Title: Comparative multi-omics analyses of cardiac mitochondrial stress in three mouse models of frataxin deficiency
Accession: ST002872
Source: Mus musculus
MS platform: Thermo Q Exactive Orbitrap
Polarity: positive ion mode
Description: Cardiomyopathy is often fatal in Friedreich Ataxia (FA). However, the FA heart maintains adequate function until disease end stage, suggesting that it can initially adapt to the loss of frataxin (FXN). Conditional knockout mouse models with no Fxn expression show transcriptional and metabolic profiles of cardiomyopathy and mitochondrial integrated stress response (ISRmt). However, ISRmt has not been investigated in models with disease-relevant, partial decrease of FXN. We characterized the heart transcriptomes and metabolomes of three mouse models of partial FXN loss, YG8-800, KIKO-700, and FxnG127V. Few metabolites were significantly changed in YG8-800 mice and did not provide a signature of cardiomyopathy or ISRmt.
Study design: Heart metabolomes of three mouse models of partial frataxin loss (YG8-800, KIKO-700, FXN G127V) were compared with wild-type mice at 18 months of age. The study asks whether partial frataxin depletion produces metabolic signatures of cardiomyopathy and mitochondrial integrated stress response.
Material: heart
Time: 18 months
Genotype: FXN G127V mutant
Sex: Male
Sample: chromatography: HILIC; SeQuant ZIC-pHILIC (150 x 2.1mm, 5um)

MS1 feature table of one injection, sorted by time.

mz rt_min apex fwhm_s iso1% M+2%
628.195 1.83 8.0e4 12 56 37
684.204 1.83 7.5e4 14 67 43
462.354 1.83 6.9e4 8 43 -
702.214 1.83 5.5e4 12 62 -
371.101 1.83 4.5e4 14 - -
777.234 1.83 3.1e4 6 - -
491.375 1.83 2.9e4 6 - -
674.505 1.85 2.9e5 10 40 9
732.547 1.85 2.6e5 9 37 -
790.590 1.85 2.4e5 10 39 -
682.364 1.85 2.1e5 12 36 -
830.570 1.85 1.7e5 10 53 19
695.359 1.85 1.4e5 10 35 -
480.157 1.85 5.5e4 13 - -
713.449 1.85 3.5e4 6 - -
600.432 1.85 2.8e4 6 - -
482.369 1.87 1.4e5 11 32 -
449.349 1.87 1.3e5 22 - -
782.570 1.87 7.5e4 10 70 -
542.390 1.87 5.7e4 10 - -
338.342 1.87 4.7e4 11 - -
747.593 1.87 4.4e4 5 - -
804.554 1.87 3.9e4 9 - -
369.085 1.87 3.9e4 13 - -
409.282 1.87 3.8e4 11 - -
610.625 1.87 3.3e4 13 - -
576.410 1.87 3.1e4 5 - -
620.437 1.87 2.8e4 9 - -
426.306 1.87 2.6e4 6 - -
833.242 1.87 2.4e4 27 73 -
770.668 1.89 1.7e5 9 51 14
742.637 1.89 1.1e5 8 45 -
540.411 1.89 9.7e4 10 31 -
537.536 1.89 9.4e4 11 42 -
565.567 1.89 7.5e4 14 34 -
904.592 1.89 6.7e4 10 51 -
836.544 1.89 6.7e4 15 - -
783.664 1.89 6.0e4 9 - -
764.520 1.89 5.9e4 9 43 -
484.348 1.89 5.6e4 9 - -
582.594 1.89 4.1e4 13 - -
556.406 1.89 3.8e4 8 - -
463.131 1.89 3.6e4 14 - -
691.436 1.89 2.5e4 8 - -
735.462 1.89 2.5e4 6 - -
434.313 1.91 2.4e5 14 29 -
398.242 1.91 2.2e5 10 - -
768.538 1.91 2.1e5 10 47 -
424.327 1.91 1.6e5 13 - -
563.377 1.91 1.2e5 9 32 -
498.364 1.91 1.0e5 11 27 -
528.411 1.91 7.3e4 14 - -
758.570 1.91 6.9e4 9 40 -
392.254 1.91 6.1e4 13 - -
414.216 1.91 6.1e4 10 - -
486.364 1.91 5.5e4 15 - -
838.559 1.91 4.5e4 9 - -
796.572 1.91 4.2e4 13 63 -
544.406 1.91 4.0e4 9 - -
418.244 1.91 2.6e4 10 - -
437.313 1.91 2.6e4 9 - -
532.385 1.91 2.6e4 8 - -
381.298 1.91 2.3e4 6 - -
387.193 1.93 2.7e5 13 23 -
440.322 1.93 2.2e5 13 25 -
432.251 1.93 2.0e5 10 24 19
268.998 1.93 1.7e5 33 - -
404.220 1.93 1.2e5 10 - -
437.194 1.93 9.0e4 18 - -
584.397 1.93 8.8e4 6 - -
445.247 1.93 8.7e4 13 - -
521.309 1.93 8.0e4 13 - -
483.353 1.93 7.2e4 11 - -
287.149 1.93 5.6e4 11 - -
594.308 1.93 5.1e4 9 - -
119.086 1.93 4.9e4 14 - -
450.352 1.93 3.9e4 15 - -
332.206 1.93 3.5e4 8 - -
703.575 1.93 2.8e4 5 - -
449.324 1.93 2.5e4 6 - -
352.153 1.95 2.4e5 14 17 -
470.369 1.95 1.4e5 16 27 -
463.267 1.95 1.2e5 14 - -
445.233 1.95 7.6e4 15 - -
334.202 1.95 7.1e4 11 - -
589.353 1.95 5.4e4 8 - -
281.138 1.95 5.0e4 11 - -
301.216 1.95 4.4e4 6 - -
309.131 1.95 3.2e4 10 - -
182.032 1.95 2.2e4 84 - -
311.126 1.97 2.9e5 14 15 -
387.180 1.97 1.6e5 14 29 -
599.264 1.97 9.4e4 10 26 -
366.285 1.97 9.3e4 18 - -
542.337 1.97 6.8e4 11 75 -
308.280 1.97 3.6e4 10 - -
382.280 1.99 2.4e5 14 24 -
404.207 1.99 1.7e5 13 27 -
738.950 1.99 1.6e5 15 - -
760.963 1.99 8.5e4 16 63 -
308.243 1.99 8.3e4 14 - -
512.986 1.99 5.9e4 9 75 -
327.100 1.99 5.5e4 14 - -
498.310 1.99 5.0e4 10 - -
586.363 1.99 4.1e4 6 - -
826.499 1.99 3.3e4 11 - -
306.264 2.01 1.3e5 13 - -
782.474 2.01 1.0e5 16 67 -
527.661 2.01 7.3e4 14 72 -
291.217 2.01 6.6e4 13 - -
804.488 2.01 6.4e4 13 75 -
396.104 2.01 6.0e4 15 - -
557.012 2.01 4.7e4 13 99 -
571.687 2.01 4.0e4 13 101 -
329.193 2.04 7.1e4 9 - -
428.322 2.04 6.4e4 14 - -
622.400 2.04 5.8e4 11 - -
387.235 2.04 5.0e4 13 - -
83.058 2.04 4.9e4 28 - -
445.289 2.04 4.1e4 5 - -
293.196 2.04 3.8e4 9 - -
412.327 2.06 2.9e5 13 23 -
324.238 2.06 2.4e5 11 19 -
738.448 2.06 2.0e5 16 53 -
760.462 2.06 1.5e5 14 37 -
465.286 2.06 1.3e5 17 46 -
405.225 2.06 9.0e4 14 - -
401.262 2.06 6.3e4 17 - -
868.512 2.06 5.2e4 18 54 -
235.154 2.06 5.1e4 15 - -
352.269 2.06 4.3e4 9 - -
716.436 2.08 2.8e5 16 80 -
534.349 2.08 1.5e5 13 25 -
400.291 2.08 1.1e5 13 - -
578.375 2.08 9.4e4 14 - -
428.374 2.08 9.1e4 18 - -
466.176 2.08 8.3e4 10 - -
487.299 2.08 8.2e4 13 - -
266.196 2.08 7.4e4 10 - -
423.275 2.08 6.8e4 17 - -
249.133 2.08 6.7e4 8 - -
288.253 2.08 6.5e4 15 - -
294.228 2.08 6.0e4 19 - -
347.183 2.08 5.8e4 6 - -
458.332 2.08 5.8e4 14 - -
266.160 2.08 5.5e4 8 - -
271.152 2.08 4.6e4 9 - -
651.900 2.08 4.5e4 13 - -
384.270 2.08 4.5e4 9 - -
310.222 2.08 4.3e4 15 - -
414.306 2.08 4.2e4 10 - -
294.191 2.08 3.9e4 5 - -
250.201 2.08 3.7e4 6 - -
444.317 2.08 3.4e4 9 - -
695.927 2.08 3.3e4 11 - -
219.187 2.08 3.2e4 5 - -
912.538 2.08 3.0e4 8 - -
288.290 2.08 2.5e4 8 - -
273.254 2.08 2.5e4 6 - -
421.259 2.10 2.5e5 14 42 -
228.196 2.10 2.3e5 17 14 -
239.089 2.10 2.0e5 8 - -
780.459 2.10 2.0e5 17 41 -
443.273 2.10 1.9e5 15 42 -
696.438 2.10 1.8e5 15 31 -
490.322 2.10 1.7e5 11 26 -
446.296 2.10 1.7e5 12 - -
207.159 2.10 1.2e5 10 - -
249.170 2.10 1.1e5 9 - -
233.175 2.10 1.1e5 14 - -
416.249 2.10 6.0e4 9 - -
214.180 2.10 5.7e4 14 - -
370.280 2.10 5.7e4 14 - -
519.322 2.10 4.5e4 23 - -
356.264 2.10 4.5e4 9 - -
357.236 2.10 4.1e4 11 - -
146.060 2.10 2.8e4 8 - -
399.246 2.12 2.7e5 17 39 -
234.134 2.12 1.9e5 9 - -
377.233 2.12 1.8e5 15 34 -
402.270 2.12 1.4e5 13 - -
651.400 2.12 1.3e5 18 - -
264.181 2.12 1.1e5 9 - -
824.485 2.12 1.0e5 18 39 -
241.105 2.12 9.0e4 8 - -
372.223 2.12 8.9e4 10 - -
379.249 2.12 8.6e4 17 - -
740.464 2.12 8.5e4 15 37 -
383.264 2.12 7.8e4 11 - -
175.133 2.12 6.8e4 13 - -
224.186 2.12 6.4e4 8 - -
173.081 2.12 6.2e4 9 - -
405.246 2.12 5.3e4 12 - -
386.275 2.12 4.5e4 10 - -
430.301 2.12 3.3e4 6 - -
272.134 2.14 6.0e4 5 - -
518.318 2.16 2.3e5 21 53 -
737.436 2.16 1.4e5 17 - -
328.197 2.16 9.8e4 9 - -
496.806 2.16 7.3e4 22 33 -
200.165 2.16 5.1e4 13 - -
289.141 2.16 4.3e4 8 - -
211.133 2.16 4.1e4 9 - -
242.123 2.16 3.8e4 6 - -
188.128 2.16 2.5e4 6 - -
284.170 2.18 1.3e5 8 - -
325.222 2.18 1.2e5 12 - -
191.128 2.18 1.2e5 10 - -
342.248 2.18 9.3e4 12 - -
653.336 2.18 7.9e4 13 - -
208.154 2.18 6.7e4 8 - -
84.057 2.18 6.2e4 80 - -
697.361 2.18 6.0e4 12 - -
83.063 2.18 5.0e4 46 - -
569.315 2.18 4.7e4 10 - -
312.202 2.18 4.4e4 9 - -
474.793 2.18 4.3e4 20 - -
784.490 2.18 4.2e4 13 - -
298.222 2.18 3.5e4 9 - -
274.201 2.18 3.3e4 6 - -
585.288 2.18 2.8e4 8 - -
72.041 2.18 2.3e4 8 - -
347.204 2.21 1.3e5 10 - -
546.353 2.21 6.2e4 19 - -
246.170 2.21 3.9e4 14 - -
107.070 2.21 3.0e4 59 - -
298.347 2.21 2.8e4 26 - -
496.304 2.23 1.5e5 22 17 -
240.144 2.23 9.1e4 8 - -
588.359 2.23 7.4e4 14 - -
223.118 2.23 6.6e4 9 - -
541.262 2.23 5.1e4 12 - -
232.119 2.23 4.0e4 22 - -
613.341 2.23 3.0e4 9 - -
759.222 2.23 2.8e4 9 - -
162.076 2.23 2.3e4 12 - -
229.191 2.25 2.1e5 9 - -
481.262 2.25 1.4e5 9 - -
565.283 2.25 1.2e5 10 - -
190.123 2.25 1.1e5 13 - -
609.310 2.25 8.8e4 13 - -
504.338 2.25 8.5e4 12 - -
525.288 2.25 8.4e4 10 - -
358.243 2.25 7.8e4 16 - -
632.385 2.25 6.4e4 12 - -
268.176 2.25 5.9e4 8 - -
237.170 2.25 5.6e4 9 - -
270.191 2.25 5.3e4 8 - -
216.196 2.25 5.3e4 12 - -
548.364 2.25 4.9e4 15 - -
114.062 2.25 4.6e4 40 - -
232.191 2.25 4.2e4 14 - -
676.412 2.25 4.1e4 15 - -
452.278 2.25 3.3e4 22 - -
335.217 2.25 3.2e4 9 - -
396.311 2.25 3.2e4 17 - -
180.138 2.25 3.0e4 12 - -
218.139 2.25 2.7e4 8 - -
437.236 2.27 1.9e5 10 16 -
460.312 2.27 1.3e5 10 23 -
521.257 2.27 1.3e5 9 23 -
453.210 2.27 1.1e5 9 - -
474.292 2.27 9.0e4 19 - -
544.333 2.27 8.4e4 12 - -
497.236 2.27 7.9e4 9 - -
267.180 2.27 3.9e4 17 - -
459.280 2.27 3.5e4 7 - -
214.144 2.27 3.0e4 17 - -
196.170 2.27 2.6e4 8 - -
151.050 2.27 2.6e4 177 - -
190.020 2.27 2.5e4 141 - -
246.152 2.29 8.0e4 10 - -
415.254 2.29 7.0e4 10 - -
196.118 2.29 4.3e4 8 - -
526.377 2.29 4.1e4 21 - -
313.181 2.29 3.4e4 5 - -
226.165 2.29 3.1e4 7 - -
117.091 2.31 6.0e4 26 - -
393.209 2.34 2.5e5 10 17 -
371.228 2.34 2.0e5 10 - -
416.285 2.34 1.8e5 12 19 -
238.201 2.34 1.4e5 9 - -
500.307 2.34 1.1e5 12 - -
409.183 2.34 1.0e5 10 - -
456.280 2.34 9.3e4 13 - -
477.231 2.34 8.9e4 12 - -
158.118 2.34 5.7e4 25 - -
314.217 2.34 5.6e4 16 - -
223.154 2.34 5.3e4 10 - -
269.081 2.34 4.3e4 10 - -
162.128 2.34 4.2e4 10 - -
179.092 2.34 4.1e4 8 - -
140.107 2.34 2.2e4 147 - -
428.249 2.36 2.7e5 12 20 -
230.248 2.36 1.8e5 16 17 -
433.205 2.36 6.8e4 9 - -
192.138 2.36 4.8e4 36 - -
411.222 2.36 4.0e4 10 - -
182.154 2.36 3.7e4 13 - -
101.107 2.36 3.6e4 103 - -
482.324 2.36 3.3e4 16 - -
212.165 2.36 3.3e4 13 - -
176.107 2.38 2.9e5 12 - -
372.259 2.38 2.7e5 11 16 -
100.112 2.38 1.7e5 29 - -
365.157 2.38 9.8e4 9 - -
172.133 2.38 5.7e4 27 - -
135.102 2.38 3.6e4 11 - -
148.112 2.40 5.0e4 13 - -
289.162 2.40 4.6e4 12 - -
253.164 2.40 4.3e4 9 - -
208.133 2.40 3.8e4 20 - -
174.076 2.40 2.8e4 172 - -
388.234 2.40 2.4e4 8 - -
322.057 2.42 1.9e5 11 17 -
178.123 2.42 1.4e5 17 - -
370.295 2.42 1.0e5 18 - -
412.254 2.42 6.9e4 12 - -
367.196 2.42 5.3e4 9 - -
166.123 2.42 3.2e4 16 - -
498.346 2.42 3.1e4 18 - -
188.107 2.42 2.7e4 28 - -
368.280 2.44 1.8e5 16 20 -
384.223 2.44 1.1e5 11 - -
187.144 2.44 7.0e4 9 - -
348.326 2.44 5.3e4 28 - -
389.178 2.44 3.6e4 9 - -
199.108 2.44 3.2e4 166 - -
291.145 2.44 3.0e4 9 - -
262.111 2.44 2.8e4 7 - -
200.128 2.44 2.6e4 16 - -
190.144 2.44 2.4e4 17 - -
321.131 2.47 5.9e4 9 - -
199.144 2.47 5.4e4 17 - -
462.291 2.47 3.7e4 12 - -
179.128 2.47 3.3e4 7 - -
81.046 2.47 2.9e4 8 - -
366.264 2.47 2.4e4 12 - -
232.154 2.47 2.4e4 7 - -
209.138 2.49 6.7e4 11 - -
254.196 2.49 3.3e4 7 - -
224.038 2.49 2.6e4 7 - -
344.280 2.51 1.7e5 16 - -
246.243 2.51 4.8e4 16 - -
152.107 2.51 4.4e4 33 - -
186.113 2.56 2.0e5 11 - -
418.265 2.56 5.9e4 13 - -
323.170 2.56 4.4e4 9 - -
368.228 2.56 3.4e4 11 - -
148.076 2.56 3.3e4 9 - -
297.202 2.56 3.1e4 7 - -
220.118 2.56 3.0e4 48 - -
342.264 2.58 2.8e5 15 21 -
164.107 2.58 1.6e5 12 - -
173.129 2.58 1.6e5 9 - -
277.105 2.58 7.7e4 8 - -
260.095 2.58 4.8e4 9 - -
345.283 2.58 3.5e4 16 - -
379.194 2.58 3.3e4 7 - -
340.197 2.58 2.9e4 9 - -
289.140 2.58 2.5e4 9 - -
238.165 2.58 2.4e4 7 - -
174.149 2.60 2.5e5 9 8 -
374.238 2.60 7.9e4 11 - -
294.191 2.60 5.5e4 9 - -
320.295 2.60 5.2e4 29 - -
146.096 2.60 4.3e4 11 - -
340.248 2.60 4.2e4 17 - -
153.139 2.60 3.9e4 24 - -
156.102 2.60 3.0e4 78 - -
234.206 2.62 1.4e5 12 - -
214.141 2.62 4.8e4 9 - -
160.097 2.62 4.4e4 17 - -
191.082 2.62 2.7e4 181 - -
412.306 2.62 2.4e4 13 - -
178.086 2.62 2.3e4 153 - -
104.107 2.64 2.6e5 30 - -
331.205 2.64 1.6e5 13 17 -
219.084 2.64 1.4e5 8 - -
447.347 2.64 2.3e4 153 - -
180.102 2.66 3.6e4 30 - -
126.091 2.66 2.9e4 37 - -
160.133 2.66 2.5e4 57 - -
219.215 2.69 1.6e5 16 - -
106.065 2.69 5.2e4 9 - -
160.060 2.69 2.7e4 54 - -
185.129 2.69 2.4e4 17 - -
133.086 2.71 3.6e4 11 - -
253.175 2.71 3.5e4 8 - -
177.112 2.71 2.9e4 28 - -
204.106 2.73 1.0e5 8 - -
232.986 2.73 1.0e5 9 - -
274.012 2.73 6.4e4 8 - -
335.168 2.73 5.6e4 11 - -
313.185 2.73 4.6e4 9 - -
233.079 2.73 4.6e4 11 - -
317.963 2.73 3.1e4 7 - -
206.102 2.75 2.4e5 9 9 -
124.076 2.75 1.5e5 12 - -
386.290 2.75 5.9e4 19 - -
